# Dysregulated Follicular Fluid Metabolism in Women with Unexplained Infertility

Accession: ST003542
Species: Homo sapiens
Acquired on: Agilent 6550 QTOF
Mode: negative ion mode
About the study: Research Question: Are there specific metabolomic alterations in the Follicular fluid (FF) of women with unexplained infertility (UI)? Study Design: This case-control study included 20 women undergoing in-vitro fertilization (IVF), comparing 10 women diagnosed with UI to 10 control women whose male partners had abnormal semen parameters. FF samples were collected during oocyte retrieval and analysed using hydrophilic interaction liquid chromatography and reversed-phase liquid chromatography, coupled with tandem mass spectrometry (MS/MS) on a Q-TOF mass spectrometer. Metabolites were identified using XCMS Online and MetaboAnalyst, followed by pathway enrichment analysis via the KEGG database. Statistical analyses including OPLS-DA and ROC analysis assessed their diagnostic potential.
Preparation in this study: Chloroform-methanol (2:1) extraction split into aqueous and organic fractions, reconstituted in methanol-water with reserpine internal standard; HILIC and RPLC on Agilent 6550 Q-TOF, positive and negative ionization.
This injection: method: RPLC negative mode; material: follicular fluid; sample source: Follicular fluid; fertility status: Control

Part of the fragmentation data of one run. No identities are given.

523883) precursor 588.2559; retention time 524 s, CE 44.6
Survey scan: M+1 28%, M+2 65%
m/z 152.989 (437) / 154.898 (392) / 156.880 (258) / 168.041 (222) / 181.068 (274) / 194.968 (182) / 196.979 (285) / 224.063 (373) / 242.079 (267) / 242.980 (195) / 254.960 (175) / 255.229 (784) / 259.228 (271) / 266.982 (285) / 266.999 (290) / 303.226 (999) / 304.197 (175) / 305.037 (206) / 305.241 (275) / 318.980 (285) / 340.981 (217) / 345.977 (193) / 347.014 (376) / 366.961 (322) / 380.980 (202) / 382.983 (339) / 426.966 (181) / 528.311 (229)

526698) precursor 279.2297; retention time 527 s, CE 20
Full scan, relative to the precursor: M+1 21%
m/z 106.971 (88) / 106.990 (131) / 108.990 (86) / 116.994 (65) / 124.036 (77) / 130.985 (97) / 133.002 (145) / 142.993 (55) / 154.990 (86) / 162.978 (120) / 166.964 (69) / 174.976 (90) / 186.028 (98) / 194.988 (149) / 204.980 (75) / 214.972 (147) / 216.978 (96) / 218.965 (71) / 218.992 (90) / 239.030 (73) / 240.987 (437) / 245.030 (68) / 254.974 (108) / 259.098 (101) / 260.967 (117) / 260.994 (157) / 265.031 (56) / 279.226 (999)

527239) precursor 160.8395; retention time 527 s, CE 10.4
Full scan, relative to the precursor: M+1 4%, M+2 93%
m/z 116.031 (329) / 118.027 (999) / 160.839 (993)

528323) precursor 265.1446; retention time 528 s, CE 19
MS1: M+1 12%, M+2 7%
m/z 130.991 (132) / 142.993 (88) / 146.985 (57) / 147.002 (185) / 149.004 (28) / 160.983 (48) / 170.031 (34) / 176.991 (99) / 177.013 (90) / 187.859 (83) / 190.982 (40) / 193.154 (150) / 194.987 (71) / 195.995 (71) / 197.001 (57) / 204.029 (114) / 204.944 (59) / 206.984 (31) / 216.986 (142) / 218.977 (85) / 223.000 (159) / 226.949 (68) / 226.995 (60) / 240.980 (63) / 244.964 (95) / 247.977 (57) / 251.018 (37) / 265.141 (999)

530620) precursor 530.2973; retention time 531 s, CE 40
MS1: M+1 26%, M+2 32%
m/z 152.994 (21) / 168.039 (24) / 224.068 (81) / 242.075 (12) / 255.230 (999) / 256.233 (183)

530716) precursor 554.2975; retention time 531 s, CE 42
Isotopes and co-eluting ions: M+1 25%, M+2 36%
m/z 152.977 (13) / 152.996 (21) / 168.014 (11) / 168.040 (53) / 194.059 (11) / 224.067 (127) / 242.072 (22) / 279.230 (999) / 279.293 (20) / 280.233 (172) / 281.211 (36) / 281.245 (131) / 282.249 (32)

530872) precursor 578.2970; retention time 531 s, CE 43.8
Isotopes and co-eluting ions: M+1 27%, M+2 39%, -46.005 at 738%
m/z 128.032 (30) / 152.993 (170) / 168.037 (168) / 170.995 (32) / 177.160 (51) / 191.105 (57) / 194.058 (46) / 217.004 (33) / 224.025 (66) / 224.068 (470) / 225.069 (32) / 242.051 (53) / 242.080 (153) / 259.201 (58) / 259.244 (80) / 260.244 (75) / 268.981 (32) / 287.026 (31) / 292.935 (34) / 297.986 (40) / 303.167 (43) / 303.229 (999) / 304.193 (44) / 304.236 (215) / 305.243 (429) / 306.246 (128) / 328.996 (35) / 378.999 (42)

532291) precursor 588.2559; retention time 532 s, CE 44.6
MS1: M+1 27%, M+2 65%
m/z 152.963 (185) / 152.994 (549) / 162.963 (175) / 174.961 (200) / 189.101 (226) / 203.177 (169) / 206.986 (168) / 224.049 (222) / 224.067 (395) / 255.232 (522) / 268.007 (269) / 272.184 (154) / 294.996 (137) / 296.996 (231) / 301.218 (132) / 303.230 (999) / 304.229 (197) / 305.189 (207) / 305.226 (402) / 305.245 (276) / 306.244 (149) / 326.989 (179) / 327.968 (173) / 335.998 (149) / 350.989 (166) / 366.993 (140) / 440.972 (154) / 556.147 (606)

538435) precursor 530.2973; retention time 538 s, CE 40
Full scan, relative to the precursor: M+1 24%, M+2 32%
m/z 152.992 (37) / 168.040 (20) / 224.066 (67) / 242.080 (13) / 255.230 (999) / 255.294 (52) / 256.233 (165)

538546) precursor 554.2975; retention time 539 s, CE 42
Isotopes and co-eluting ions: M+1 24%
m/z 152.993 (79) / 168.016 (10) / 168.040 (68) / 169.043 (21) / 224.067 (209) / 225.065 (14) / 242.077 (34) / 243.076 (15) / 279.229 (999) / 280.179 (10) / 280.232 (252) / 281.245 (661) / 282.249 (104)

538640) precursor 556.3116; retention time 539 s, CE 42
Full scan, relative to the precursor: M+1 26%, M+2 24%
m/z 110.072 (11) / 124.155 (12) / 152.980 (21) / 152.993 (39) / 168.038 (45) / 224.067 (120) / 225.051 (20) / 225.070 (18) / 226.064 (12) / 242.076 (20) / 262.224 (15) / 279.228 (233) / 280.230 (77) / 281.244 (999) / 282.195 (13) / 282.248 (247) / 283.253 (10) / 320.966 (12) / 328.945 (11) / 335.003 (10)

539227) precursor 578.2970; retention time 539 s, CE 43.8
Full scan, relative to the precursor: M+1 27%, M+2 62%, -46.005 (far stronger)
m/z 112.986 (32) / 122.982 (38) / 146.069 (31) / 152.995 (86) / 157.120 (53) / 168.007 (66) / 168.040 (341) / 177.084 (27) / 181.002 (40) / 216.971 (29) / 224.066 (427) / 224.090 (63) / 231.206 (35) / 240.983 (35) / 242.055 (85) / 242.079 (94) / 259.194 (36) / 259.233 (41) / 269.005 (42) / 273.021 (30) / 287.232 (26) / 303.229 (606) / 304.234 (219) / 305.243 (999) / 306.206 (33) / 306.249 (273) / 406.948 (29) / 434.967 (32)

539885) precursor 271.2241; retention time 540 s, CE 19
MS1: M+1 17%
m/z 118.991 (85) / 119.011 (125) / 123.017 (120) / 135.001 (41) / 161.003 (92) / 184.983 (18) / 185.982 (29) / 191.013 (46) / 197.186 (60) / 204.988 (64) / 206.816 (19) / 224.057 (21) / 225.220 (999) / 226.141 (25) / 226.218 (291) / 227.227 (106) / 233.973 (21) / 252.965 (60) / 252.984 (70) / 253.130 (22) / 253.213 (40) / 271.222 (575)

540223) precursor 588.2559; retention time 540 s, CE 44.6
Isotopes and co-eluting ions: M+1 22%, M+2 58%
m/z 152.972 (204) / 167.077 (363) / 168.025 (181) / 224.061 (477) / 238.769 (285) / 242.077 (169) / 255.230 (474) / 259.238 (188) / 261.262 (212) / 276.979 (181) / 297.992 (415) / 300.200 (216) / 303.195 (320) / 303.232 (999) / 304.233 (336) / 305.238 (927) / 322.993 (177) / 340.961 (196) / 349.009 (180) / 366.948 (196) / 372.995 (179) / 376.979 (236) / 392.978 (192) / 395.979 (181) / 412.976 (217) / 430.989 (274) / 435.002 (189) / 438.987 (181)

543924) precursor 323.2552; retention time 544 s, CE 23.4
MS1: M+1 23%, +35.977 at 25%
m/z 112.981 (85) / 127.113 (111) / 128.985 (78) / 149.091 (214) / 154.991 (90) / 169.153 (130) / 179.073 (106) / 182.975 (72) / 183.009 (999) / 184.013 (102) / 192.970 (137) / 197.024 (300) / 212.027 (68) / 212.042 (69) / 212.966 (64) / 216.989 (192) / 225.044 (80) / 239.071 (68) / 255.000 (85) / 262.997 (76) / 264.988 (76) / 266.992 (112) / 284.993 (105) / 304.958 (116) / 304.981 (162) / 304.995 (78) / 306.978 (143) / 310.126 (80)

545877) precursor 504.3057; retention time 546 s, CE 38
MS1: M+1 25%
m/z 126.052 (15) / 143.069 (12) / 152.992 (50) / 168.040 (83) / 224.032 (24) / 224.067 (128) / 225.069 (34) / 242.075 (28) / 249.012 (10) / 265.177 (10) / 279.230 (528) / 280.233 (89) / 281.245 (999) / 282.200 (13) / 282.249 (173) / 314.981 (10) / 368.971 (11) / 418.936 (15) / 426.975 (10)

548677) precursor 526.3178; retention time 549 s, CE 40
m/z 152.992 (15) / 168.040 (26) / 224.066 (76) / 242.075 (13) / 255.230 (999)

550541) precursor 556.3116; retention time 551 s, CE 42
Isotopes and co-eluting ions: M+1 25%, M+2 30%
m/z 152.994 (50) / 168.039 (47) / 224.031 (24) / 224.064 (70) / 225.065 (15) / 242.076 (29) / 279.226 (34) / 280.230 (17) / 281.245 (999) / 282.248 (212) / 283.230 (24) / 283.250 (19)

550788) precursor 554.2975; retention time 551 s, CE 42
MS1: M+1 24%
m/z 152.992 (42) / 168.040 (45) / 224.066 (85) / 242.077 (24) / 279.229 (219) / 280.231 (46) / 281.245 (999) / 282.248 (162)

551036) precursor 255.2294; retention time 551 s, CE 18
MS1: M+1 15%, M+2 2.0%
m/z 162.996 (11) / 170.945 (8) / 175.004 (45) / 176.995 (18) / 178.989 (39) / 188.995 (44) / 214.994 (23) / 215.146 (8) / 216.973 (13) / 218.983 (37) / 219.843 (20) / 227.988 (7) / 235.024 (21) / 237.221 (29) / 238.979 (25) / 255.228 (999)

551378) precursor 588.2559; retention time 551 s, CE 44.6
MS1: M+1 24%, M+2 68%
m/z 154.893 (152) / 158.889 (105) / 164.070 (205) / 195.966 (169) / 207.207 (115) / 214.992 (138) / 224.068 (266) / 251.982 (167) / 255.190 (105) / 255.228 (656) / 256.234 (141) / 274.017 (214) / 300.970 (118) / 303.003 (128) / 303.228 (130) / 304.238 (127) / 305.244 (999) / 307.249 (130) / 309.983 (125) / 314.981 (132) / 315.011 (107) / 324.871 (145) / 342.965 (139) / 390.959 (104) / 399.243 (153) / 409.113 (105) / 433.033 (122) / 488.959 (127)

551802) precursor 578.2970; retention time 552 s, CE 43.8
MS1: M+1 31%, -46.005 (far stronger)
m/z 104.957 (19) / 111.057 (18) / 139.110 (16) / 149.130 (17) / 152.995 (102) / 168.040 (124) / 179.171 (15) / 190.974 (18) / 224.065 (203) / 225.068 (30) / 242.076 (75) / 259.211 (17) / 259.238 (16) / 260.250 (27) / 276.990 (18) / 287.236 (24) / 303.227 (217) / 304.229 (45) / 305.244 (999) / 306.246 (239) / 307.260 (81) / 308.985 (17) / 326.975 (15) / 352.981 (18) / 356.983 (16) / 419.977 (17) / 426.924 (15) / 432.941 (15)

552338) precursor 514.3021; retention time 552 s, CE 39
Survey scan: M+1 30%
m/z 152.993 (194) / 168.039 (999) / 169.042 (68) / 176.056 (36) / 194.053 (38) / 224.066 (626) / 225.070 (58) / 237.215 (36) / 239.234 (605) / 240.235 (84) / 241.215 (139) / 278.981 (33) / 291.004 (38) / 297.219 (72) / 302.967 (35) / 321.988 (33) / 341.203 (47) / 347.020 (34) / 348.160 (38) / 375.221 (80) / 377.201 (44) / 377.242 (228) / 378.251 (54) / 395.252 (44) / 464.304 (273) / 465.317 (121) / 466.326 (720) / 467.327 (175)

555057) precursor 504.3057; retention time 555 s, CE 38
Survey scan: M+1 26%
m/z 152.994 (48) / 153.998 (13) / 168.041 (76) / 224.066 (113) / 242.076 (31) / 279.229 (205) / 280.233 (51) / 281.245 (999) / 282.249 (225) / 283.259 (65)

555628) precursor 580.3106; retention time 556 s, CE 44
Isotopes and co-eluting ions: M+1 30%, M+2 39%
m/z 122.061 (37) / 124.999 (19) / 134.052 (23) / 152.047 (17) / 152.993 (75) / 168.039 (97) / 175.143 (18) / 224.067 (319) / 225.071 (27) / 234.874 (18) / 242.080 (46) / 261.255 (41) / 266.980 (21) / 266.993 (22) / 287.201 (18) / 302.973 (25) / 303.170 (32) / 303.225 (31) / 304.236 (38) / 305.244 (999) / 306.216 (69) / 306.249 (264) / 307.261 (285) / 308.263 (49) / 357.992 (21) / 366.006 (19) / 458.961 (22) / 541.956 (24)

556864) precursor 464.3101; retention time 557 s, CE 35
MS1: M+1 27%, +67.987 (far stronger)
m/z 101.070 (56) / 113.085 (68) / 117.994 (69) / 122.974 (63) / 123.079 (56) / 134.978 (74) / 139.114 (57) / 140.011 (56) / 152.990 (110) / 168.041 (999) / 196.014 (61) / 224.065 (435) / 239.236 (458) / 240.230 (123) / 269.242 (82) / 277.255 (55) / 279.228 (118) / 304.974 (79) / 318.979 (121) / 331.228 (85) / 366.959 (56) / 377.237 (255) / 378.244 (185) / 378.987 (55) / 395.258 (74) / 395.274 (60) / 421.369 (56) / 464.311 (112)

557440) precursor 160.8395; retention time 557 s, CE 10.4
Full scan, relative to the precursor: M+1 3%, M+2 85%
m/z 101.020 (251) / 101.045 (22) / 118.041 (36) / 118.893 (193) / 119.018 (300) / 119.033 (97) / 120.038 (122) / 143.852 (88) / 160.839 (999)

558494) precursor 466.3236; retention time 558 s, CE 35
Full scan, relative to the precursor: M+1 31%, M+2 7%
m/z 155.098 (145) / 165.161 (102) / 167.105 (72) / 168.041 (999) / 168.119 (63) / 187.095 (62) / 199.969 (70) / 224.066 (74) / 240.230 (80) / 240.987 (85) / 241.214 (224) / 248.992 (71) / 269.239 (163) / 290.029 (82) / 308.229 (72) / 332.979 (74) / 358.990 (84) / 373.937 (67) / 377.242 (449) / 378.243 (67) / 395.258 (77) / 396.195 (76) / 408.964 (84) / 418.306 (76) / 426.979 (129) / 428.990 (90) / 448.987 (65) / 466.327 (500)

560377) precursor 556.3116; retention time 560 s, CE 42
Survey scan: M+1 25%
m/z 152.993 (33) / 168.036 (48) / 224.029 (21) / 224.066 (121) / 229.020 (12) / 242.079 (31) / 279.229 (53) / 281.245 (999) / 282.246 (204) / 283.259 (528) / 284.261 (74)

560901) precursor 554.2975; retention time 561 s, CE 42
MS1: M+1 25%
m/z 152.993 (48) / 168.039 (45) / 224.066 (126) / 242.077 (25) / 279.229 (151) / 280.232 (31) / 281.245 (999) / 282.248 (191) / 283.260 (172)

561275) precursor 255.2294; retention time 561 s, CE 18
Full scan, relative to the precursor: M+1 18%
m/z 140.990 (54) / 142.993 (102) / 148.857 (82) / 154.995 (45) / 159.051 (63) / 164.986 (60) / 169.108 (69) / 174.994 (40) / 180.987 (26) / 188.034 (48) / 188.990 (91) / 190.986 (82) / 192.002 (31) / 192.999 (95) / 201.088 (60) / 203.792 (44) / 208.975 (72) / 210.978 (46) / 214.983 (44) / 215.995 (62) / 218.973 (23) / 228.988 (55) / 235.002 (140) / 237.018 (72) / 239.002 (31) / 255.229 (999)

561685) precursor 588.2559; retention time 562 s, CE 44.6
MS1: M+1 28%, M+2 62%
m/z 141.175 (272) / 152.994 (208) / 168.035 (233) / 168.992 (260) / 179.995 (202) / 224.043 (193) / 224.068 (413) / 255.204 (333) / 255.231 (584) / 256.235 (221) / 257.024 (245) / 260.979 (189) / 276.980 (287) / 296.995 (289) / 303.233 (218) / 305.247 (999) / 306.248 (232) / 308.972 (189) / 316.980 (215) / 320.991 (210) / 337.964 (185) / 352.985 (351) / 378.980 (251) / 382.965 (181) / 384.978 (228) / 414.009 (193) / 430.964 (284) / 449.905 (289)

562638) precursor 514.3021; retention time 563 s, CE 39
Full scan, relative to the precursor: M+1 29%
m/z 108.983 (47) / 119.045 (30) / 152.988 (88) / 168.041 (999) / 168.991 (31) / 169.042 (31) / 221.002 (36) / 224.066 (510) / 239.234 (488) / 240.237 (86) / 241.182 (39) / 241.214 (67) / 246.984 (35) / 297.216 (31) / 356.975 (33) / 375.199 (41) / 375.222 (78) / 377.188 (48) / 377.241 (317) / 378.248 (72) / 414.980 (39) / 464.247 (36) / 464.310 (223) / 465.305 (34) / 466.239 (37) / 466.324 (656) / 466.381 (37) / 467.325 (172)

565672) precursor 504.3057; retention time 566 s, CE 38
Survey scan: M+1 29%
m/z 122.983 (12) / 152.993 (62) / 167.135 (10) / 168.016 (21) / 168.040 (75) / 194.057 (12) / 224.065 (154) / 242.075 (28) / 279.228 (182) / 280.230 (37) / 281.244 (999) / 282.246 (218) / 283.260 (785)

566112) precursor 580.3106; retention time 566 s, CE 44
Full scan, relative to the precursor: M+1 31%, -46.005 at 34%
m/z 101.052 (33) / 147.061 (39) / 152.992 (95) / 168.022 (30) / 168.041 (100) / 194.059 (36) / 212.980 (28) / 224.067 (369) / 225.063 (37) / 242.072 (126) / 243.078 (45) / 270.947 (29) / 292.982 (36) / 303.223 (106) / 305.243 (729) / 305.298 (44) / 306.223 (56) / 306.247 (220) / 307.222 (158) / 307.260 (999) / 308.214 (34) / 308.260 (87) / 345.002 (29) / 350.946 (28) / 358.986 (30) / 433.975 (29) / 440.894 (28) / 500.960 (33)

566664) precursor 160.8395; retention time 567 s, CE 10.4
m/z 100.025 (194) / 113.993 (80) / 116.991 (77) / 118.023 (591) / 140.986 (83) / 143.997 (199) / 160.840 (999)

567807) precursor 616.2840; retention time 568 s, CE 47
m/z 116.994 (309) / 145.045 (185) / 152.989 (794) / 154.899 (191) / 191.103 (240) / 241.006 (999) / 259.239 (317) / 266.982 (168) / 281.245 (153) / 283.255 (677) / 285.210 (207) / 288.982 (238) / 303.215 (618) / 303.229 (742) / 315.040 (202) / 316.986 (281) / 317.133 (173) / 320.982 (174) / 326.983 (152) / 340.987 (201) / 348.986 (184) / 366.968 (151) / 372.996 (282) / 402.981 (170) / 434.970 (179) / 458.907 (164) / 464.967 (157) / 578.963 (151)

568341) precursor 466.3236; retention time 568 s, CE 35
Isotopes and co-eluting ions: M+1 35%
m/z 114.038 (92) / 114.098 (123) / 127.110 (89) / 134.989 (87) / 152.994 (110) / 153.085 (108) / 168.040 (999) / 171.101 (235) / 189.082 (131) / 191.994 (82) / 224.043 (105) / 240.239 (96) / 241.213 (128) / 246.981 (80) / 276.227 (99) / 278.984 (109) / 279.227 (166) / 294.970 (124) / 295.181 (78) / 295.265 (82) / 304.964 (76) / 319.017 (86) / 339.017 (86) / 367.984 (82) / 377.240 (615) / 381.986 (79) / 449.341 (109) / 466.319 (586)

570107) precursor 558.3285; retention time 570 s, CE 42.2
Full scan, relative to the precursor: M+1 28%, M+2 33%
m/z 152.983 (17) / 152.993 (22) / 168.039 (23) / 224.041 (15) / 224.067 (85) / 242.073 (15) / 281.244 (30) / 283.261 (999) / 283.350 (18) / 284.265 (207) / 285.265 (14)

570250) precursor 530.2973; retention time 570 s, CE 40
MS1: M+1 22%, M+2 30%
m/z 152.992 (23) / 168.041 (44) / 224.065 (83) / 242.066 (16) / 255.190 (160) / 255.230 (999) / 256.233 (212) / 257.237 (16) / 307.259 (12) / 480.290 (10)

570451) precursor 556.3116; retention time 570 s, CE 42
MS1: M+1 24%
m/z 152.994 (21) / 168.039 (35) / 224.066 (100) / 242.078 (18) / 281.245 (140) / 282.249 (30) / 283.261 (999) / 284.265 (180)

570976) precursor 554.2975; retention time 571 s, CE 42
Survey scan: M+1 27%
m/z 152.994 (35) / 168.040 (50) / 224.065 (151) / 242.078 (29) / 279.228 (132) / 280.232 (46) / 281.245 (448) / 282.247 (80) / 283.261 (999)

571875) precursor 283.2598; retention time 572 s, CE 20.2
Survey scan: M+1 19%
m/z 100.992 (29) / 108.982 (27) / 116.996 (45) / 127.974 (67) / 128.886 (14) / 134.035 (31) / 141.012 (21) / 154.993 (48) / 164.997 (19) / 167.045 (60) / 170.979 (14) / 176.995 (47) / 180.988 (16) / 181.006 (23) / 192.990 (45) / 194.996 (26) / 216.985 (58) / 218.978 (15) / 223.001 (68) / 223.182 (36) / 243.990 (19) / 244.999 (56) / 254.958 (14) / 254.989 (18) / 264.994 (36) / 266.948 (16) / 266.984 (44) / 283.261 (999)

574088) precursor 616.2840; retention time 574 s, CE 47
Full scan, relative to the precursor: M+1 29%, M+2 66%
m/z 108.877 (151) / 135.005 (246) / 152.992 (556) / 170.988 (151) / 184.986 (228) / 190.987 (130) / 224.062 (135) / 241.012 (397) / 258.981 (259) / 266.982 (128) / 280.974 (128) / 283.261 (999) / 284.266 (385) / 292.983 (138) / 296.930 (132) / 303.226 (380) / 314.985 (130) / 325.984 (133) / 327.008 (130) / 367.001 (158) / 390.972 (153) / 395.986 (141) / 437.129 (191) / 448.976 (132) / 452.973 (129) / 469.956 (238) / 482.936 (154) / 496.945 (136)

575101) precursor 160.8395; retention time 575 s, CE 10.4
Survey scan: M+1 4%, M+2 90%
m/z 108.143 (108) / 116.889 (263) / 118.008 (210) / 118.030 (700) / 118.984 (34) / 125.872 (466) / 140.994 (999) / 160.843 (844)

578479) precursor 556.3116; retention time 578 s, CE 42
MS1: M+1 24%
m/z 152.994 (26) / 168.040 (30) / 224.066 (89) / 242.076 (16) / 281.245 (36) / 283.261 (999) / 284.265 (180)

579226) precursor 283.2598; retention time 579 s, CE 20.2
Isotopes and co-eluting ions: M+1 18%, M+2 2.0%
m/z 111.003 (34) / 130.995 (65) / 136.995 (17) / 140.984 (27) / 141.018 (51) / 160.995 (25) / 161.989 (21) / 163.019 (34) / 171.005 (26) / 178.984 (73) / 203.008 (37) / 206.981 (23) / 216.988 (83) / 221.189 (12) / 223.187 (13) / 226.987 (64) / 237.003 (23) / 239.001 (29) / 242.986 (65) / 243.000 (43) / 244.970 (45) / 254.974 (22) / 264.955 (20) / 265.039 (14) / 266.984 (126) / 267.226 (26) / 272.016 (12) / 283.259 (999)

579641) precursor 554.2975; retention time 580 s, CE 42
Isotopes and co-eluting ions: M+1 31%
m/z 152.993 (32) / 168.040 (43) / 224.066 (96) / 242.077 (19) / 279.228 (68) / 280.231 (17) / 281.244 (118) / 282.247 (19) / 283.261 (999)

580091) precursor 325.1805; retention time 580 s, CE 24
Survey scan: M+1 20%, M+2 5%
m/z 119.033 (43) / 119.048 (69) / 124.932 (25) / 140.994 (43) / 149.093 (43) / 170.989 (28) / 183.010 (559) / 183.991 (38) / 184.017 (247) / 185.005 (64) / 190.000 (25) / 197.025 (44) / 198.009 (37) / 198.032 (25) / 236.098 (36) / 242.964 (38) / 242.986 (66) / 247.172 (27) / 268.919 (24) / 278.988 (27) / 281.086 (29) / 281.278 (52) / 285.995 (25) / 292.960 (33) / 300.993 (26) / 306.982 (28) / 311.026 (25) / 325.179 (999)

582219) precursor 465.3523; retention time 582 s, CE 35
m/z 120.092 (168) / 129.108 (265) / 140.009 (272) / 167.104 (282) / 168.041 (649) / 241.219 (188) / 264.235 (194) / 278.255 (160) / 279.230 (324) / 281.243 (256) / 307.221 (999) / 307.273 (160) / 313.198 (187) / 323.257 (181) / 336.262 (225) / 349.270 (359) / 403.344 (194) / 403.360 (236) / 405.358 (173) / 406.346 (163) / 421.360 (424) / 422.362 (251) / 433.367 (162) / 447.347 (839) / 448.345 (309) / 449.356 (306) / 450.367 (183) / 451.368 (327)

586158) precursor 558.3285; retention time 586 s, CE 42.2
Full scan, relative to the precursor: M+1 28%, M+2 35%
m/z 152.994 (28) / 168.039 (27) / 224.066 (83) / 225.067 (14) / 242.074 (25) / 283.261 (999) / 284.265 (235) / 285.265 (23)
